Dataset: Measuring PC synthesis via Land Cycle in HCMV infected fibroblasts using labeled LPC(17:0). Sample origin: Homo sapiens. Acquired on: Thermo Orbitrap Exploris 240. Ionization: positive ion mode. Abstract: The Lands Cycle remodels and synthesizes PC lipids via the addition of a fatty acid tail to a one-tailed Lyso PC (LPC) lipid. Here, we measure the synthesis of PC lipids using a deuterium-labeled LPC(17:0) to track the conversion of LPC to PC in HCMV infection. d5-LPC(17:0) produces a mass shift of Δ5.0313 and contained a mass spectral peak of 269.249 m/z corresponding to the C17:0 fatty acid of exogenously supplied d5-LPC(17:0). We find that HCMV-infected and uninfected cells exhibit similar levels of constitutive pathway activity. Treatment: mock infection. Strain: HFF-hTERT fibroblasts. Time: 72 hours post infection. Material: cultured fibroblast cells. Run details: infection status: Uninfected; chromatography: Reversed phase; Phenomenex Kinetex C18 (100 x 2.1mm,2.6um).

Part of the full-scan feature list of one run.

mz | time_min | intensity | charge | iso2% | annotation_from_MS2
1169.714 | 5.93 | 1.0e6 | 1 | 29 |
1153.720 | 6.00 | 6.0e6 | 1 | 25 |
1175.702 | 6.00 | 3.0e6 | 1 | 30 |
312.326 | 6.01 | 1.5e6 | 1 | - |
409.329 | 6.06 | 1.3e6 | 1 | - |
439.462 | 6.07 | 1.1e6 | 1 | - |
338.342 | 6.08 | 2.2e7 | 1 | 2 | C22H44NO+
360.324 | 6.08 | 1.8e6 | 1 | - |
650.476 | 6.08 | 1.2e6 | 1 | 9 |
776.580 | 6.11 | 3.0e6 | 1 | 13 |
397.331 | 6.12 | 3.9e6 | 1 | 4 |
563.428 | 6.13 | 2.8e6 | 1 | 8 |
369.300 | 6.13 | 1.8e6 | 1 | 4 | C22H41O4+
558.473 | 6.14 | 8.1e6 | 1 | 7 |
642.567 | 6.15 | 5.0e6 | 1 | 10 |
769.499 | 6.16 | 1.1e6 | 1 | 12 | C40H75O10P [M+Na]+
676.491 | 6.17 | 6.8e6 | 1 | 10 | C36H70NO8P [M+H]+
774.564 | 6.17 | 1.1e6 | 1 | - |
1227.757 | 6.22 | 1.5e6 | 1 | 26 |
1249.739 | 6.22 | 1.4e6 | 1 | 28 |
750.565 | 6.22 | 9.7e5 | 1 | 11 |
838.559 | 6.24 | 1.6e6 | 1 | - |
419.316 | 6.27 | 3.3e6 | 1 | 5 |
520.436 | 6.27 | 1.9e6 | 1 | 6 |
1040.672 | 6.29 | 9.6e5 | 1 | 21 |
702.507 | 6.31 | 1.2e7 | 1 | - |
804.611 | 6.31 | 1.6e6 | 1 | 13 |
575.503 | 6.33 | 2.3e6 | 1 | 8 |
852.560 | 6.34 | 3.2e6 | 1 | 15 | C43H83NO13P+
857.515 | 6.34 | 2.6e6 | 1 | 17 | C43H79O13P [M+Na]+
835.533 | 6.35 | 1.4e6 | 1 | 15 | C43H79O13P [M+H]+
762.624 | 6.36 | 2.0e6 | 1 | 15 |
502.410 | 6.36 | 1.1e6 | 1 | - |
675.544 | 6.37 | 2.0e7 | 1 | 10 | C37H76N2O6P+
876.560 | 6.37 | 1.2e6 | 1 | - |
1024.678 | 6.38 | 8.9e6 | 1 | 21 |
1046.660 | 6.38 | 6.5e6 | 1 | 22 |
690.507 | 6.38 | 3.7e6 | 1 | - |
697.526 | 6.38 | 1.8e6 | 1 | 11 | C37H75N2NaO6P+
586.504 | 6.38 | 1.1e6 | 1 | 8 |
748.549 | 6.42 | 1.8e6 | 1 | - |
678.507 | 6.45 | 4.0e7 | 1 | 10 |
902.575 | 6.45 | 4.8e6 | 1 | 17 |
907.530 | 6.45 | 2.5e6 | 1 | 18 | C47H81O13P [M+Na]+
700.489 | 6.45 | 1.5e6 | 1 | - |
885.549 | 6.45 | 1.3e6 | 1 | 19 | C47H81O13P [M+H]+
625.519 | 6.45 | 1.3e6 | 1 | 10 | C41H69O4+
340.357 | 6.45 | 1.1e6 | 1 | - |
701.559 | 6.49 | 1.3e7 | 1 | 10 | C39H78N2O6P+
792.575 | 6.49 | 3.6e6 | 1 | 14 |
797.530 | 6.49 | 3.0e6 | 1 | 15 | C42H79NaO10P+
775.547 | 6.49 | 1.7e6 | 1 | 17 |
433.331 | 6.49 | 1.5e6 | - | - |
734.497 | 6.49 | 1.3e6 | - | - | PS 32:1, C38H72NO10P [M+H]+
723.541 | 6.49 | 1.2e6 | 1 | - |
339.289 | 6.50 | 1.7e6 | 1 | - | C21H39O3+
1026.693 | 6.52 | 1.2e6 | 1 | - |
677.559 | 6.53 | 7.3e6 | 1 | - |
716.522 | 6.53 | 5.1e6 | 1 | - | C39H74NO8P [M+H]+
728.523 | 6.54 | 1.1e7 | 1 | - |
662.476 | 6.54 | 3.5e6 | 1 | 10 |
801.553 | 6.54 | 1.6e6 | 1 | 13 |
684.457 | 6.54 | 1.1e6 | 1 | - |
885.646 | 6.54 | 1.0e6 | 1 | 25 |
862.625 | 6.55 | 3.4e6 | 1 | 18 | Hex2Cer 34:1;O2, C46H87NO13 [M+H]+
884.607 | 6.55 | 2.6e6 | 1 | 17 |
794.492 | 6.55 | 1.1e6 | - | - |
704.522 | 6.57 | 1.9e8 | 1 | 11 | C38H75NO8P+
689.559 | 6.57 | 1.3e7 | 1 | 10 |
726.504 | 6.57 | 8.4e6 | 1 | - | C38H74NNaO8P+
719.569 | 6.57 | 6.5e6 | 1 | 11 |
778.538 | 6.57 | 2.5e6 | 1 | - | PC 36:6, C44H76NO8P [M+H]+
802.595 | 6.57 | 1.3e6 | 1 | - | C44H85NO9P+
711.541 | 6.57 | 1.1e6 | 1 | - |
577.519 | 6.61 | 2.1e6 | 1 | - | C37H69O4+
854.575 | 6.62 | 2.7e6 | 1 | 16 |
878.575 | 6.62 | 2.7e6 | 1 | - |
429.373 | 6.62 | 2.6e6 | 1 | 9 | C29H49O2+
859.530 | 6.62 | 1.9e6 | 1 | - | C43H81O13P [M+Na]+
837.548 | 6.62 | 1.6e6 | 1 | 15 | C43H81O13P [M+H]+
883.531 | 6.62 | 1.6e6 | 1 | - |
601.519 | 6.62 | 1.2e6 | 1 | - |
688.491 | 6.63 | 1.2e7 | 1 | 11 |
710.473 | 6.64 | 3.1e6 | 1 | - |
752.520 | 6.66 | 9.5e6 | 1 | - |
820.507 | 6.66 | 1.1e6 | 1 | - |
730.538 | 6.67 | 2.3e8 | 1 | 12 |
692.522 | 6.67 | 2.3e7 | 1 | 11 |
712.492 | 6.68 | 1.1e6 | 1 | - |
754.539 | 6.69 | 8.0e6 | 1 | - |
750.564 | 6.69 | 1.7e6 | 1 | - |
359.028 | 6.70 | 1.4e7 | 1 | 16 |
885.546 | 6.70 | 4.1e6 | 1 | - | C45H83O13P [M+Na]+
341.018 | 6.70 | 3.7e6 | - | - |
357.013 | 6.70 | 1.5e6 | 1 | - |
401.075 | 6.70 | 1.4e6 | 1 | 22 |
342.017 | 6.70 | 9.9e5 | - | - |
462.146 | 6.71 | 4.9e7 | 1 | 22 |
429.089 | 6.71 | 3.4e7 | 1 | 25 |
445.120 | 6.71 | 2.2e7 | 1 | 20 |
880.591 | 6.71 | 7.6e6 | 1 | 17 |
603.535 | 6.71 | 3.3e6 | 1 | 11 | C39H71O4+
863.564 | 6.71 | 2.6e6 | 1 | 19 | C45H83O13P [M+H]+
373.044 | 6.71 | 2.4e6 | 1 | - |
721.585 | 6.73 | 1.9e6 | 1 | - |
537.535 | 6.74 | 1.2e6 | - | - | C34H69N2O2+
804.553 | 6.75 | 4.6e6 | 1 | - | C46H78NO8P [M+H]+
762.504 | 6.75 | 3.5e6 | 1 | 13 |
742.538 | 6.75 | 3.2e6 | 1 | - | C41H77NO8P+
531.408 | 6.75 | 2.2e6 | 1 | - | C30H58O5S [M+H]+
691.575 | 6.75 | 2.0e6 | 1 | - | C38H79N2O6P [M+H]+
928.591 | 6.75 | 1.5e6 | 1 | - | PI 40:6, C49H83O13P [M+NH4]+
719.541 | 6.77 | 3.3e7 | 1 | - |
904.591 | 6.77 | 1.2e7 | 1 | - | PI 38:4, C47H83O13P [M+NH4]+
627.534 | 6.77 | 3.6e6 | 1 | - | C41H71O4+
764.639 | 6.77 | 3.6e6 | 1 | 18 |
909.546 | 6.77 | 3.0e6 | 1 | - |
676.491 | 6.77 | 1.9e6 | 1 | - | C36H71NO8P+
1433.106 | 6.77 | 1.9e6 | 1 | 39 |
707.586 | 6.77 | 1.5e6 | - | - |
725.557 | 6.78 | 2.3e7 | 1 | 11 |
738.507 | 6.78 | 5.7e6 | 1 | - | PE 36:5, C41H72NO8P [M+H]+
887.564 | 6.78 | 2.9e6 | 1 | - | C47H83O13P [M+H]+
703.575 | 6.80 | 5.3e8 | 1 | 10 |
718.538 | 6.80 | 7.7e7 | - | - |
729.570 | 6.80 | 3.4e6 | - | - |
1406.142 | 6.80 | 2.7e6 | 1 | - |
370.303 | 6.80 | 1.2e6 | - | - |
1052.710 | 6.80 | 1.0e6 | - | - |
776.580 | 6.81 | 4.6e6 | 1 | 14 |
714.506 | 6.81 | 3.3e6 | - | - |
700.572 | 6.81 | 2.6e6 | 1 | - | HexCer 34:1;O2, C40H77NO8 [M+H]+
722.551 | 6.81 | 1.8e6 | 1 | - |
682.561 | 6.81 | 1.0e6 | - | - | C40H76NO7+
726.059 | 6.81 | 1.0e6 | - | - |
793.544 | 6.82 | 1.1e6 | 1 | - |
892.591 | 6.84 | 1.2e6 | 1 | - | C46H87NO13P+
530.441 | 6.85 | 7.4e6 | 1 | 9 |
369.300 | 6.85 | 4.2e6 | - | - | C22H41O4+
1261.813 | 6.85 | 1.6e6 | 1 | - |
759.563 | 6.85 | 1.5e6 | - | - |
535.397 | 6.85 | 1.0e6 | - | - |
610.184 | 6.85 | 9.8e5 | - | - |
756.554 | 6.86 | 6.0e7 | 1 | - |
780.554 | 6.86 | 2.1e7 | 1 | - | C44H78NO8P [M+H]+
762.528 | 6.86 | 8.0e6 | 1 | - |
614.535 | 6.86 | 4.6e6 | 1 | 13 |
702.508 | 6.86 | 2.5e6 | - | - | C38H73NO8P+
664.492 | 6.86 | 1.7e6 | 1 | - | C35H71NO8P+
715.510 | 6.86 | 1.5e6 | - | - |
930.607 | 6.86 | 1.5e6 | 1 | 20 | PI 40:5, C49H85O13P [M+NH4]+
600.520 | 6.86 | 1.0e6 | - | - |
784.510 | 6.89 | 1.5e6 | 1 | - |
706.538 | 6.90 | 3.1e8 | 1 | 10 |
728.520 | 6.90 | 1.2e7 | 1 | - |
768.554 | 6.90 | 3.2e6 | - | - |
766.535 | 6.90 | 1.8e6 | - | - | C41H78NNaO8P+
796.508 | 6.90 | 1.1e6 | 1 | - |
510.488 | 6.91 | 1.1e6 | - | - | C32H63NO3 [M+H]+
492.477 | 6.92 | 2.4e6 | 1 | - | C32H62NO2+
736.586 | 6.92 | 2.1e6 | 1 | - |
810.526 | 6.93 | 1.1e6 | 1 | - |
744.553 | 6.95 | 4.2e7 | 1 | 12 | C41H78NO8P [M+H]+
729.591 | 6.95 | 7.5e6 | 1 | 13 |
788.544 | 6.95 | 4.1e6 | 1 | - | PS 36:2, C42H78NO10P [M+H]+
769.558 | 6.95 | 1.8e6 | - | - |
837.548 | 6.95 | 1.6e6 | - | - |
705.591 | 6.96 | 1.1e8 | 1 | 10 |
586.504 | 6.96 | 1.0e7 | - | - |
727.573 | 6.96 | 5.5e6 | 1 | - |
670.598 | 6.96 | 5.3e6 | 1 | 13 |
1438.079 | 6.96 | 2.9e6 | 1 | 56 |
779.538 | 6.96 | 1.6e6 | - | - |
591.460 | 6.96 | 1.2e6 | - | - | C34H64NaO6+
656.583 | 6.96 | 1.1e6 | - | - |
425.362 | 6.97 | 2.7e6 | 1 | - | C26H49O4+
1437.136 | 6.98 | 1.6e6 | - | - |
770.509 | 6.98 | 1.4e6 | 1 | - |
690.507 | 6.99 | 3.2e7 | 1 | 9 |
587.508 | 6.99 | 3.8e6 | 1 | - |
1422.054 | 6.99 | 2.9e6 | 1 | 42 |
397.331 | 6.99 | 2.7e6 | 1 | - | C24H45O4+
1444.035 | 6.99 | 2.0e6 | 1 | 49 |
732.553 | 7.00 | 1.2e9 | 1 | 12 |
754.536 | 7.00 | 2.7e7 | 1 | - |
1464.099 | 7.00 | 1.4e7 | 1 | 38 |
712.488 | 7.00 | 3.9e6 | 1 | - |
549.487 | 7.00 | 1.8e6 | 1 | - | C35H65O4+
755.038 | 7.00 | 1.8e6 | - | - |
1109.820 | 7.00 | 1.1e6 | - | - |
743.546 | 7.01 | 2.1e6 | 2 | - |
1438.144 | 7.01 | 1.3e6 | - | - |
794.570 | 7.03 | 2.7e6 | 1 | - |
822.524 | 7.03 | 1.3e6 | 1 | - |
717.590 | 7.04 | 9.3e6 | 1 | 12 | C40H81N2O6P [M+H]+
1467.111 | 7.04 | 2.2e6 | - | - |
736.564 | 7.05 | 3.2e6 | - | - |
911.563 | 7.05 | 3.2e6 | 1 | 24 | C47H85NaO13P+
240.269 | 7.05 | 1.9e6 | - | - |
1621.126 | 7.06 | 1.0e6 | - | - |
